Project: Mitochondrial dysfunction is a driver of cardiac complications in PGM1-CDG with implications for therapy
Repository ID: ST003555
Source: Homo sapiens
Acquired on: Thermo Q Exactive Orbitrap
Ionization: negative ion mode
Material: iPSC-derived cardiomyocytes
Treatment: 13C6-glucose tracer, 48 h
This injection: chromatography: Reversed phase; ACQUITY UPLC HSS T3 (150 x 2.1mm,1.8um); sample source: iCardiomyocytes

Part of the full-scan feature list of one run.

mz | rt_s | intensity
410.254 | 1650 | 6.2e5
420.323 | 1650 | 4.7e5
361.249 | 1651 | 4.8e5
337.285 | 1652 | 2.8e6
254.212 | 1652 | 1.7e6
206.155 | 1653 | 9.8e6
193.123 | 1653 | 3.0e6
314.233 | 1653 | 2.0e6
287.222 | 1653 | 9.2e5
348.217 | 1654 | 1.2e6
313.249 | 1655 | 1.1e6
75.009 | 1656 | 2.4e6
293.187 | 1656 | 6.0e5
298.221 | 1656 | 5.3e5
315.228 | 1656 | 8.6e5
323.270 | 1656 | 4.5e5
381.275 | 1657 | 8.3e6
292.191 | 1657 | 1.9e6
317.199 | 1657 | 1.1e6
508.376 | 1657 | 9.1e5
268.228 | 1657 | 7.7e5
362.244 | 1657 | 4.7e5
341.244 | 1657 | 1.3e7
206.155 | 1657 | 7.9e6
281.223 | 1657 | 7.7e6
343.259 | 1657 | 3.4e6
277.144 | 1657 | 1.5e6
277.180 | 1659 | 2.2e6
294.207 | 1659 | 1.5e6
321.254 | 1659 | 1.2e6
327.228 | 1660 | 1.1e6
357.311 | 1660 | 5.4e5
421.270 | 1661 | 5.4e5
394.259 | 1661 | 2.6e6
316.249 | 1661 | 1.8e6
271.191 | 1662 | 5.4e5
395.364 | 1662 | 5.3e5
345.239 | 1662 | 4.9e5
75.009 | 1662 | 3.9e6
89.024 | 1662 | 2.8e6
117.019 | 1662 | 1.6e6
242.212 | 1662 | 1.3e6
437.338 | 1662 | 1.3e6
283.191 | 1662 | 6.8e5
256.192 | 1662 | 4.9e5
72.993 | 1662 | 4.5e5
408.309 | 1664 | 9.7e5
609.522 | 1664 | 4.4e5
564.439 | 1664 | 7.0e5
130.944 | 1665 | 1.6e7
73.030 | 1665 | 2.6e6
364.209 | 1665 | 1.9e6
279.207 | 1665 | 1.1e6
238.258 | 1665 | 7.2e5
579.511 | 1665 | 5.3e5
565.423 | 1665 | 1.8e6
192.139 | 1666 | 6.6e6
279.244 | 1666 | 1.4e6
338.233 | 1666 | 5.6e6
337.249 | 1666 | 2.2e6
172.134 | 1666 | 2.0e6
272.223 | 1667 | 3.7e6
358.259 | 1667 | 2.5e6
256.228 | 1667 | 1.3e6
409.343 | 1668 | 1.0e7
332.186 | 1668 | 1.4e6
338.252 | 1668 | 4.7e5
239.165 | 1668 | 4.4e5
497.167 | 1669 | 8.5e5
248.080 | 1669 | 5.5e5
250.145 | 1670 | 8.7e5
373.270 | 1670 | 6.7e5
295.238 | 1670 | 1.0e6
307.202 | 1670 | 6.5e5
294.218 | 1670 | 5.4e5
408.239 | 1670 | 4.4e5
130.944 | 1672 | 1.6e7
313.213 | 1672 | 1.1e6
397.270 | 1672 | 8.0e5
288.218 | 1672 | 7.4e5
335.270 | 1675 | 8.4e5
366.264 | 1675 | 5.4e5
427.318 | 1676 | 8.0e5
484.412 | 1676 | 7.7e5
130.944 | 1676 | 1.6e7
395.291 | 1676 | 3.0e6
445.200 | 1676 | 5.9e5
498.355 | 1677 | 9.7e5
294.243 | 1677 | 7.7e5
437.302 | 1678 | 1.1e6
396.294 | 1678 | 7.2e5
439.281 | 1678 | 4.8e5
363.264 | 1679 | 7.5e5
336.217 | 1679 | 5.4e5
308.223 | 1679 | 2.3e6
190.258 | 1681 | 1.2e6
360.238 | 1681 | 8.4e5
383.327 | 1681 | 8.1e5
103.040 | 1682 | 5.7e6
283.239 | 1682 | 2.8e6
343.259 | 1683 | 4.9e6
323.233 | 1683 | 3.6e6
383.254 | 1683 | 2.3e6
302.233 | 1683 | 5.5e5
357.238 | 1683 | 1.4e6
259.181 | 1683 | 9.9e5
396.275 | 1684 | 1.5e6
413.302 | 1684 | 2.8e6
359.254 | 1684 | 2.3e6
353.280 | 1684 | 2.0e6
412.318 | 1684 | 4.5e5
130.944 | 1685 | 1.6e7
355.259 | 1685 | 2.6e6
263.212 | 1685 | 5.7e6
194.155 | 1685 | 5.5e5
338.233 | 1686 | 7.4e6
320.222 | 1686 | 1.4e6
249.149 | 1686 | 1.3e6
262.181 | 1686 | 9.7e5
311.270 | 1686 | 9.7e5
207.150 | 1686 | 6.8e5
171.139 | 1687 | 5.0e6
354.283 | 1687 | 4.6e5
317.199 | 1687 | 8.5e5
281.223 | 1688 | 1.3e7
341.243 | 1688 | 1.3e7
250.181 | 1688 | 1.1e6
142.124 | 1688 | 1.5e7
252.197 | 1688 | 5.6e6
479.313 | 1688 | 1.1e6
428.313 | 1688 | 8.5e5
383.291 | 1688 | 5.2e5
244.191 | 1688 | 4.8e5
330.228 | 1689 | 3.2e6
284.214 | 1689 | 1.0e6
327.228 | 1689 | 6.8e5
442.317 | 1690 | 5.1e5
437.338 | 1690 | 4.6e5
248.165 | 1691 | 1.5e7
139.076 | 1691 | 8.8e6
328.212 | 1691 | 8.3e6
318.183 | 1691 | 6.2e6
299.233 | 1691 | 6.0e6
183.139 | 1691 | 2.0e6
370.223 | 1691 | 1.9e6
384.238 | 1691 | 9.6e5
386.254 | 1691 | 8.6e5
372.238 | 1691 | 8.2e5
126.092 | 1691 | 8.2e5
111.082 | 1691 | 7.0e5
583.433 | 1691 | 6.9e5
495.344 | 1691 | 5.2e5
456.308 | 1691 | 4.4e5
531.381 | 1691 | 4.4e5
565.423 | 1691 | 2.2e6
283.204 | 1691 | 6.6e5
417.275 | 1691 | 5.5e5
509.360 | 1692 | 5.5e6
398.254 | 1692 | 7.0e5
567.439 | 1692 | 6.6e5
328.248 | 1692 | 9.2e6
268.228 | 1692 | 1.8e6
282.215 | 1692 | 8.7e5
368.244 | 1694 | 1.3e6
400.270 | 1694 | 4.6e5
409.307 | 1694 | 1.0e7
692.521 | 1694 | 8.1e5
315.228 | 1694 | 4.6e5
263.165 | 1694 | 4.4e5
324.217 | 1695 | 3.2e6
439.318 | 1695 | 7.1e5
325.249 | 1696 | 5.3e6
252.160 | 1696 | 2.0e6
511.376 | 1696 | 1.0e6
427.281 | 1696 | 2.6e6
265.228 | 1696 | 2.1e6
320.199 | 1696 | 1.5e6
409.270 | 1696 | 8.0e5
309.254 | 1696 | 7.9e5
328.223 | 1697 | 1.6e6
347.233 | 1697 | 6.3e5
337.285 | 1700 | 4.0e6
310.238 | 1700 | 3.0e6
220.134 | 1700 | 1.4e6
294.207 | 1700 | 1.2e6
264.196 | 1701 | 6.0e6
309.206 | 1701 | 1.8e6
282.200 | 1701 | 4.6e5
358.259 | 1702 | 4.5e6
419.105 | 1702 | 7.7e5
313.078 | 1702 | 4.9e5
285.207 | 1702 | 2.3e6
361.270 | 1702 | 6.6e5
463.318 | 1703 | 1.5e6
371.327 | 1704 | 4.4e6
332.222 | 1704 | 1.4e6
452.386 | 1705 | 6.8e5
392.364 | 1706 | 8.0e5
130.944 | 1707 | 1.6e7
314.233 | 1707 | 4.5e6
407.291 | 1707 | 1.7e6
270.207 | 1707 | 1.5e6
254.212 | 1707 | 1.1e6
425.302 | 1708 | 4.0e6
387.241 | 1708 | 4.4e5
351.264 | 1709 | 1.5e7
128.108 | 1709 | 2.1e6
222.150 | 1709 | 1.2e6
439.354 | 1710 | 4.7e5
393.348 | 1711 | 5.3e6
269.212 | 1711 | 1.3e6
429.325 | 1711 | 6.4e5
453.369 | 1711 | 9.5e6
326.220 | 1711 | 5.8e5
355.295 | 1711 | 5.5e5
257.212 | 1713 | 5.6e5
312.217 | 1713 | 2.5e6
453.297 | 1713 | 7.5e5
467.313 | 1713 | 5.2e5
394.279 | 1713 | 4.6e5
304.186 | 1714 | 5.4e5
435.323 | 1714 | 5.0e5
266.212 | 1714 | 1.3e7
302.189 | 1714 | 1.5e6
533.433 | 1714 | 7.2e5
393.275 | 1715 | 1.9e6
326.225 | 1715 | 5.6e5
185.155 | 1715 | 2.2e6
363.264 | 1715 | 1.5e6
349.285 | 1715 | 6.8e5
423.286 | 1716 | 1.6e6
451.318 | 1716 | 1.1e6
362.196 | 1716 | 9.1e5
233.154 | 1717 | 4.0e6
346.201 | 1718 | 3.1e6
370.259 | 1718 | 1.6e6
382.259 | 1718 | 8.0e5
369.275 | 1718 | 4.1e6
378.264 | 1718 | 5.2e5
411.286 | 1719 | 2.6e6
477.334 | 1719 | 1.9e6
309.254 | 1719 | 9.4e5
141.017 | 1719 | 1.4e7
350.233 | 1719 | 1.4e6
342.227 | 1720 | 1.1e7
493.365 | 1720 | 9.3e5
322.238 | 1720 | 8.5e5
464.302 | 1721 | 1.1e6
401.302 | 1721 | 9.8e5
302.233 | 1722 | 9.7e5
326.243 | 1722 | 6.3e5
234.186 | 1723 | 2.0e6
423.322 | 1723 | 1.1e6
295.238 | 1723 | 9.0e5
323.233 | 1723 | 7.4e5
299.233 | 1725 | 2.3e6
384.275 | 1725 | 1.2e6
371.254 | 1725 | 1.2e6
457.328 | 1725 | 6.1e5
333.254 | 1725 | 4.4e5
429.297 | 1726 | 9.9e5
354.264 | 1726 | 1.9e6
415.317 | 1726 | 1.7e6
309.152 | 1726 | 4.7e5
130.944 | 1727 | 1.6e7
279.196 | 1727 | 6.7e5
396.275 | 1728 | 1.3e6
352.248 | 1729 | 2.8e6
346.259 | 1729 | 1.4e6
262.181 | 1729 | 9.7e5
379.260 | 1729 | 6.3e5
419.255 | 1729 | 4.4e5
269.212 | 1729 | 8.1e5
278.212 | 1729 | 4.7e5
444.308 | 1730 | 2.0e6
384.286 | 1730 | 8.5e5
399.286 | 1730 | 4.1e6
480.344 | 1731 | 5.8e5
247.170 | 1731 | 5.8e5
206.286 | 1732 | 5.7e5
75.009 | 1732 | 1.9e6
357.275 | 1733 | 2.7e6
296.222 | 1733 | 1.1e6
254.249 | 1733 | 5.0e5
465.297 | 1733 | 4.8e5
311.222 | 1734 | 2.0e6
419.291 | 1734 | 1.1e6
336.301 | 1735 | 4.7e5
113.022 | 1736 | 1.5e6
339.264 | 1736 | 6.9e5
197.155 | 1737 | 1.6e6
401.338 | 1737 | 1.4e6
400.306 | 1737 | 6.3e5
340.212 | 1738 | 1.4e6
340.248 | 1738 | 8.8e5
206.155 | 1740 | 7.0e5
392.244 | 1740 | 6.2e5
343.296 | 1740 | 7.4e5
339.301 | 1743 | 7.9e5
466.365 | 1743 | 6.6e5
318.207 | 1743 | 6.2e5
477.297 | 1743 | 5.0e5
405.275 | 1743 | 4.9e5
437.338 | 1743 | 2.9e6
265.228 | 1743 | 1.0e6
359.254 | 1744 | 1.6e6
400.326 | 1744 | 8.4e5
263.165 | 1744 | 6.2e5
362.269 | 1744 | 5.4e5
130.944 | 1745 | 1.4e7
309.173 | 1745 | 3.6e6
393.348 | 1746 | 2.7e6
221.155 | 1746 | 6.9e5
295.227 | 1747 | 1.9e6
441.297 | 1747 | 1.6e6
465.334 | 1748 | 2.9e6
433.307 | 1748 | 2.0e6
308.222 | 1748 | 5.9e5
493.328 | 1748 | 5.9e5
169.017 | 1748 | 1.2e6
367.296 | 1748 | 5.5e5
475.318 | 1748 | 4.9e5
434.302 | 1749 | 9.1e5
425.301 | 1749 | 1.4e7
477.334 | 1749 | 1.5e6
401.257 | 1749 | 1.2e6
279.163 | 1749 | 8.8e5
592.434 | 1749 | 5.4e5
271.227 | 1751 | 3.9e6
323.233 | 1751 | 1.4e6
398.291 | 1751 | 1.3e6
312.171 | 1752 | 3.2e6
338.269 | 1752 | 7.6e5
336.254 | 1753 | 1.4e6
399.286 | 1753 | 2.2e6
130.944 | 1754 | 1.5e7
268.228 | 1754 | 6.7e6
185.155 | 1754 | 1.8e6
409.343 | 1754 | 8.4e5
479.385 | 1754 | 6.4e5
330.228 | 1755 | 1.2e6
304.204 | 1755 | 4.5e5
258.207 | 1756 | 5.9e5
424.343 | 1756 | 8.8e5
368.263 | 1756 | 6.1e5
353.199 | 1757 | 2.5e6
427.281 | 1758 | 4.5e6
385.306 | 1758 | 3.0e6
252.160 | 1758 | 1.9e6
325.285 | 1758 | 1.5e6
130.944 | 1758 | 1.6e7
447.323 | 1758 | 1.9e6
323.168 | 1759 | 4.8e5
320.306 | 1760 | 2.0e6
380.328 | 1760 | 9.7e5
415.317 | 1760 | 1.2e6
347.269 | 1760 | 9.6e5
393.311 | 1760 | 5.5e5
365.280 | 1761 | 5.9e6
412.270 | 1761 | 2.2e6
393.171 | 1761 | 5.5e5
309.254 | 1761 | 4.9e5
293.187 | 1762 | 5.8e5
643.443 | 1762 | 5.0e5
130.944 | 1763 | 1.6e7
371.291 | 1763 | 1.2e7
284.223 | 1763 | 3.0e6
368.243 | 1763 | 9.3e5
180.176 | 1763 | 5.5e5
334.238 | 1764 | 2.6e6
397.226 | 1764 | 1.1e6
386.290 | 1764 | 3.8e6
441.333 | 1764 | 7.4e5
414.333 | 1765 | 6.5e5
130.944 | 1766 | 1.4e7
183.139 | 1766 | 4.7e5
429.297 | 1766 | 1.0e6
464.302 | 1766 | 6.7e5
354.312 | 1766 | 5.3e5
184.134 | 1766 | 5.0e5
385.343 | 1766 | 4.8e5
369.275 | 1767 | 4.2e6
402.276 | 1768 | 4.7e5
313.238 | 1769 | 8.2e5
441.253 | 1769 | 4.6e5
130.944 | 1770 | 1.2e7
357.275 | 1770 | 5.4e6
382.259 | 1770 | 7.5e5
332.244 | 1770 | 6.5e5
297.254 | 1770 | 5.2e5
361.270 | 1770 | 4.9e5
156.139 | 1770 | 4.9e5
421.226 | 1770 | 9.4e5
578.491 | 1770 | 5.9e5
222.315 | 1771 | 2.9e6
223.170 | 1771 | 6.2e5
491.349 | 1771 | 4.9e5
353.280 | 1771 | 2.4e6
397.307 | 1773 | 1.4e6
337.285 | 1773 | 1.8e6
